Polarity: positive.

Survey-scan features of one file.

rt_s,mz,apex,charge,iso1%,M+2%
363,111.519,9.1e0,-,-,-
363,433.248,1.2e1,-,-,-
364,497.148,2.3e1,-,-,-
364,557.171,1.7e1,-,-,-
364,331.080,4.3e1,-,-,-
365,111.019,5.6e1,-,-,-
365,159.967,1.4e1,-,-,-
365,141.960,3.6e1,-,-,-
366,1123.375,2.0e1,-,-,-
366,111.525,9.1e0,-,-,-
366,672.200,2.9e1,-,-,-
366,393.087,2.2e1,-,-,-
366,778.261,1.0e1,-,-,-
367,331.089,2.9e1,-,-,-
367,143.968,8.1e0,-,-,-
368,145.928,1.5e1,-,-,-
369,111.517,7.1e0,-,-,-
369,154.988,1.8e1,-,-,-
369,112.962,1.6e1,-,-,-
369,818.232,1.0e1,-,-,-
370,1704.900,1.1e1,-,-,-
371,141.959,3.4e1,-,-,-
371,112.017,2.5e1,-,-,-
371,139.984,1.3e1,-,-,-
371,241.892,9.1e0,-,-,-
372,128.953,5.5e1,-,-,-
373,342.314,5.3e1,-,-,-
373,659.190,6.0e1,-,-,-
373,130.011,9.3e0,-,-,-
373,111.522,9.1e0,-,-,-
374,823.334,3.4e1,-,-,-
374,100.509,1.4e1,-,-,-
374,182.979,1.9e1,-,-,-
375,186.962,3.9e1,-,-,-
375,141.963,3.5e1,-,-,-
375,158.002,1.7e1,-,-,-
376,331.085,4.5e1,-,-,-
376,288.066,3.0e1,-,-,-
377,509.147,4.1e1,-,-,-
377,156.971,1.0e1,-,-,-
378,179.142,5.3e1,-,-,-
378,161.136,3.2e1,-,-,-
378,197.157,2.9e1,-,-,-
378,180.148,9.1e0,-,-,-
378,613.160,5.9e1,-,-,-
378,301.255,5.3e1,-,-,-
378,161.129,3.7e1,-,-,-
378,283.246,1.9e1,-,-,-
378,463.311,1.6e1,-,-,-
378,145.932,1.6e1,-,-,-
378,394.246,1.4e1,-,-,-
379,110.017,1.8e1,-,-,-
379,612.166,2.0e1,-,-,-
380,169.980,1.3e1,-,-,-
380,401.186,9.1e0,-,-,-
381,171.993,1.6e1,-,-,-
381,156.962,8.1e0,-,-,-
381,478.146,2.5e1,-,-,-
381,447.220,1.9e1,-,-,-
382,141.958,3.1e1,-,-,-
382,111.983,1.9e1,-,-,-
382,111.520,1.1e1,-,-,-
383,112.965,1.0e1,-,-,-
383,130.002,9.9e0,-,-,-
383,556.157,5.5e1,-,-,-
383,177.057,3.2e1,-,-,-
384,779.243,5.3e1,-,-,-
384,810.282,5.0e1,-,-,-
384,807.189,2.4e1,-,-,-
384,834.149,1.3e1,-,-,-
384,559.181,4.7e1,-,-,-
384,186.961,4.6e1,-,-,-
384,281.230,3.7e1,-,-,-
384,833.177,1.8e1,-,-,-
385,255.214,3.5e1,-,-,-
385,112.019,2.6e1,-,-,-
385,128.952,4.5e1,-,-,-
386,154.992,2.1e1,-,-,-
386,555.142,1.2e1,-,-,-
386,141.963,3.9e1,-,-,-
387,114.972,1.3e1,-,-,-
387,159.963,1.6e1,-,-,-
388,166.085,3.2e1,-,-,-
388,100.509,2.1e1,-,-,-
388,269.146,1.8e1,-,-,-
389,111.987,2.9e1,-,-,-
389,182.987,1.4e1,-,-,-
391,184.982,1.1e1,-,-,-
393,102.019,8.8e0,-,-,-
394,191.139,1.1e1,-,-,-
395,169.976,1.8e1,-,-,-
395,130.009,1.2e1,-,-,-
395,113.965,6.1e1,-,-,-
396,800.288,4.1e1,-,-,-
396,141.965,3.4e1,-,-,-
396,531.308,1.5e1,-,-,-
396,115.964,1.4e1,-,-,-
396,567.317,4.1e1,-,-,-
396,112.957,1.1e1,-,-,-
396,111.522,1.0e1,-,-,-
397,567.310,3.8e1,-,-,-
397,550.299,2.5e1,-,-,-
397,158.008,2.0e1,-,-,-
397,111.980,1.8e1,-,-,-
397,143.958,1.1e1,-,-,-
398,241.885,1.2e1,-,-,-
400,141.959,3.4e1,-,-,-
400,112.013,2.3e1,-,-,-
400,145.939,1.3e1,-,-,-
401,158.002,2.1e1,-,-,-
401,126.964,8.1e0,-,-,-
401,169.979,1.9e1,-,-,-
402,159.966,1.4e1,-,-,-
402,647.250,8.1e0,-,-,-
402,603.187,8.1e0,-,-,-
403,186.958,4.9e1,-,-,-
403,156.966,1.3e1,-,-,-
404,839.294,1.8e1,-,-,-
404,114.972,1.6e1,-,-,-
405,145.932,1.8e1,-,-,-
406,111.520,8.1e0,-,-,-
406,285.170,1.4e1,-,-,-
406,171.998,1.0e1,-,-,-
406,114.968,1.0e1,-,-,-
406,149.948,8.1e0,-,-,-
407,112.017,3.8e1,-,-,-
407,102.010,8.1e0,-,-,-
408,171.994,1.4e1,-,-,-
408,115.965,1.3e1,-,-,-
409,112.960,1.2e1,-,-,-
409,128.956,6.1e1,-,-,-
409,158.000,1.6e1,-,-,-
410,154.993,1.5e1,-,-,-
411,186.959,4.7e1,-,-,-
411,110.020,2.6e1,-,-,-
412,111.519,1.4e1,-,-,-
413,145.937,1.7e1,-,-,-
413,159.968,1.5e1,-,-,-
413,599.184,1.4e1,-,-,-
413,117.950,1.4e1,-,-,-
413,759.406,7.1e0,-,-,-
415,100.513,1.5e1,-,-,-
415,111.979,1.5e1,-,-,-
415,156.964,1.6e1,-,-,-
416,110.019,2.2e1,-,-,-
417,112.517,1.0e1,-,-,-
418,114.973,1.2e1,-,-,-
419,110.019,2.2e1,-,-,-
419,130.008,1.1e1,-,-,-
419,149.951,9.1e0,-,-,-
420,258.893,8.1e0,-,-,-
421,186.957,5.5e1,-,-,-
422,112.018,4.1e1,-,-,-
422,285.172,8.8e0,-,-,-
422,840.263,9.1e0,-,-,-
422,117.939,8.9e0,-,-,-
423,839.230,2.2e1,-,-,-
423,429.999,5.1e1,-,-,-
424,330.078,5.3e1,-,-,-
424,141.964,3.6e1,-,-,-
424,111.984,2.0e1,-,-,-
424,115.967,2.0e1,-,-,-
424,474.002,8.1e0,-,-,-
424,143.958,1.1e1,-,-,-
425,112.958,1.4e1,-,-,-
425,130.012,1.1e1,-,-,-
425,332.222,7.7e0,-,-,-
428,133.102,5.0e1,-,-,-
428,295.224,4.5e1,-,-,-
428,121.100,1.7e1,-,-,-
428,214.159,1.5e1,-,-,-
428,147.113,1.3e1,-,-,-
428,493.357,8.1e0,-,-,-
428,665.240,7.1e0,-,-,-
428,719.375,5.1e1,-,-,-
428,469.327,3.9e1,-,-,-
428,167.144,3.6e1,-,-,-
428,362.144,2.2e1,-,-,-
428,125.100,1.9e1,-,-,-
428,117.075,1.5e1,-,-,-
428,223.130,1.4e1,-,-,-
428,777.312,1.4e1,-,-,-
428,160.124,1.2e1,-,-,-
428,123.117,9.1e0,-,-,-
429,135.117,4.8e1,-,-,-
429,384.158,4.4e1,-,-,-
429,387.147,3.8e1,-,-,-
429,107.088,2.9e1,-,-,-
429,721.351,2.5e1,-,-,-
429,595.283,2.3e1,-,-,-
429,557.161,6.1e1,-,-,-
429,267.068,5.0e1,-,-,-
429,692.358,4.6e1,1,57,-
430,307.090,6.1e1,-,-,-
430,374.294,4.6e1,-,-,-
430,163.046,9.1e0,-,-,-
430,265.220,2.8e1,-,-,-
430,764.289,2.2e1,-,-,-
431,154.996,1.1e1,-,-,-
431,360.274,5.4e1,-,-,-
431,962.454,3.7e1,-,-,-
431,878.282,2.3e1,-,-,-
431,121.102,1.1e1,-,-,-
431,169.980,9.5e0,-,-,-
432,386.157,1.5e1,-,-,-
432,598.327,1.8e1,-,-,-
432,366.142,1.4e1,-,-,-
433,675.244,1.9e1,-,-,-
434,145.938,1.2e1,-,-,-
434,114.968,9.1e0,-,-,-
434,141.967,3.2e1,-,-,-
434,159.963,1.4e1,-,-,-
435,149.956,9.1e0,-,-,-
435,128.953,5.0e1,-,-,-
436,169.974,1.8e1,-,-,-
437,171.999,1.2e1,-,-,-
439,128.953,5.5e1,-,-,-
439,186.959,5.7e1,-,-,-
440,110.020,2.6e1,-,-,-
440,111.982,2.0e1,-,-,-
440,113.017,9.1e0,-,-,-
440,117.933,8.1e0,-,-,-
441,114.970,1.5e1,-,-,-
441,117.962,8.2e0,-,-,-
441,226.177,1.8e1,-,-,-
441,115.967,1.7e1,-,-,-
441,102.017,1.0e1,-,-,-
442,171.992,1.7e1,-,-,-
442,111.520,1.1e1,-,-,-
443,100.510,2.1e1,-,-,-
443,111.987,2.1e1,-,-,-
443,473.136,1.9e1,-,-,-
443,231.048,1.5e1,-,-,-
444,114.973,1.4e1,-,-,-
445,112.016,3.3e1,-,-,-
445,169.981,2.1e1,-,-,-
445,158.004,2.2e1,-,-,-
445,159.967,1.8e1,-,-,-
446,128.954,5.6e1,-,-,-
446,111.982,1.9e1,-,-,-
446,115.964,1.7e1,-,-,-
447,113.965,5.8e1,-,-,-
447,111.518,9.1e0,-,-,-
448,184.991,9.1e0,-,-,-
448,143.961,1.2e1,-,-,-
449,147.117,6.1e1,-,-,-
449,294.131,1.6e1,-,-,-
450,287.058,1.2e1,-,-,-
450,165.986,1.0e1,-,-,-
450,114.972,8.1e0,-,-,-
451,113.963,5.2e1,-,-,-
451,211.137,2.6e1,-,-,-
451,112.963,1.5e1,-,-,-
451,285.069,2.0e1,-,-,-
451,527.154,8.1e0,-,-,-
452,110.017,2.1e1,-,-,-
452,166.133,1.5e1,-,-,-
452,193.124,8.1e0,-,-,-
453,710.404,5.2e1,-,-,-
453,362.294,5.1e1,-,-,-
453,661.497,4.6e1,-,-,-
453,297.241,3.5e1,-,-,-
453,1047.641,3.3e1,-,-,-
453,725.400,1.7e1,-,-,-
453,780.327,1.5e1,-,-,-
453,616.308,1.1e1,-,-,-
454,596.299,4.7e1,-,-,-
454,696.391,4.2e1,-,-,-
454,171.108,3.2e1,-,-,-
454,723.409,3.0e1,-,-,-
454,259.210,2.9e1,-,-,-
454,1102.570,2.7e1,-,-,-
454,699.413,2.7e1,-,-,-
454,107.087,2.3e1,-,-,-
454,125.099,1.9e1,-,-,-
454,883.520,1.9e1,-,-,-
454,1049.637,1.1e1,-,-,-
454,684.472,5.2e1,-,-,-
454,383.182,2.1e1,-,-,-
455,613.305,4.9e1,-,-,-
455,390.161,1.6e1,-,-,-
455,716.054,1.3e1,-,-,-
455,817.341,1.1e1,-,-,-
455,768.331,2.0e1,-,-,-
455,264.065,1.6e1,-,-,-
455,718.933,9.1e0,-,-,-
456,158.000,1.1e1,-,-,-
456,145.927,9.1e0,-,-,-
456,324.086,1.0e1,-,-,-
456,583.352,8.1e0,-,-,-
457,196.144,4.4e1,-,-,-
457,184.991,1.2e1,-,-,-
458,128.953,3.8e1,-,-,-
459,596.319,4.1e1,1,60,-
459,389.167,3.9e1,-,-,-
459,604.313,2.3e1,-,-,-
459,135.120,6.3e1,-,-,-
459,982.447,2.2e1,-,-,-
459,141.091,1.5e1,-,-,-
459,391.290,1.2e1,-,-,-
460,119.088,6.2e1,-,-,-
460,123.082,1.6e1,-,-,-
460,137.094,1.2e1,-,-,-
460,272.082,2.9e1,-,-,-
460,105.070,2.9e1,-,-,-
460,467.273,2.2e1,-,-,-
460,778.297,9.1e0,-,-,-
461,749.309,3.4e1,-,-,-
461,761.288,1.4e1,-,-,-
461,143.966,8.8e0,-,-,-
461,109.102,1.5e1,-,-,-
461,112.958,8.1e0,-,-,-
462,536.152,1.6e1,-,-,-
462,181.160,9.1e0,-,-,-
462,130.970,3.7e1,-,-,-
462,309.114,3.2e1,-,-,-
462,121.103,2.6e1,-,-,-
463,237.149,2.8e1,-,-,-
463,100.513,1.2e1,-,-,-
463,267.110,2.6e1,-,-,-
463,135.122,2.2e1,-,-,-
464,128.956,4.7e1,-,-,-
464,272.093,1.1e1,-,-,-
465,133.101,2.4e1,-,-,-
466,141.966,3.7e1,-,-,-
467,139.988,1.8e1,-,-,-
467,171.993,1.2e1,-,-,-
467,186.963,4.6e1,1,13,-
468,130.008,1.0e1,-,-,-
469,111.985,2.7e1,-,-,-
469,100.508,1.8e1,-,-,-
469,650.263,1.8e1,-,-,-
471,293.208,8.1e0,-,-,-
471,169.980,1.5e1,-,-,-
472,128.955,5.5e1,-,-,-
472,680.284,3.6e1,-,-,-
472,149.955,8.1e0,-,-,-
472,113.016,7.1e0,-,-,-
473,141.964,4.3e1,-,-,-
473,115.968,2.1e1,-,-,-
473,158.004,2.0e1,-,-,-
473,127.039,9.4e0,-,-,-
473,623.286,1.8e1,-,-,-
473,506.282,1.7e1,-,-,-
474,302.265,2.7e1,-,-,-
474,445.295,7.3e0,-,-,-
474,607.309,5.6e1,1,45,-
474,273.230,1.5e1,-,-,-
475,145.934,1.4e1,-,-,-
475,643.228,1.3e1,-,-,-
475,547.294,4.2e1,-,-,-
475,299.239,3.9e1,-,-,-
475,636.230,3.3e1,1,63,-
475,171.993,1.5e1,-,-,-
475,143.956,1.3e1,-,-,-
476,605.296,1.7e1,-,-,-
476,486.302,8.1e0,-,-,-
476,684.260,1.5e1,-,-,-
477,128.954,5.2e1,-,-,-
477,111.987,2.3e1,-,-,-
477,513.285,1.9e1,-,-,-
477,111.520,1.4e1,-,-,-
478,531.292,5.2e1,-,-,-
478,617.237,9.1e0,-,-,-
479,115.961,1.3e1,-,-,-
480,158.006,2.0e1,-,-,-
480,312.127,1.4e1,-,-,-
480,552.322,8.1e0,-,-,-
481,112.017,4.2e1,-,-,-
481,110.019,3.0e1,-,-,-
481,302.259,2.7e1,-,-,-
481,547.287,2.0e1,-,-,-
481,169.981,1.5e1,-,-,-
481,303.886,9.1e0,-,-,-
481,114.973,1.5e1,-,-,-
483,299.245,2.0e1,-,-,-
483,100.507,1.9e1,-,-,-
484,111.980,1.6e1,-,-,-
484,171.995,1.5e1,-,-,-
485,169.982,2.4e1,-,-,-
485,199.989,1.0e1,-,-,-
486,184.974,1.2e1,-,-,-
487,149.025,1.9e1,-,-,-
487,159.965,1.3e1,-,-,-
487,143.961,1.1e1,-,-,-
488,186.959,5.7e1,-,-,-
488,139.995,1.3e1,-,-,-
490,156.971,1.9e1,-,-,-
490,111.523,1.8e1,-,-,-
490,100.512,1.6e1,-,-,-
491,128.955,5.7e1,-,-,-
491,114.968,1.2e1,-,-,-
493,130.006,1.3e1,-,-,-
493,258.880,1.2e1,-,-,-
494,275.206,9.1e0,-,-,-
495,158.001,2.0e1,-,-,-
495,117.934,1.0e1,-,-,-
496,114.980,1.0e1,-,-,-
497,169.983,1.9e1,-,-,-
498,139.992,1.8e1,-,-,-
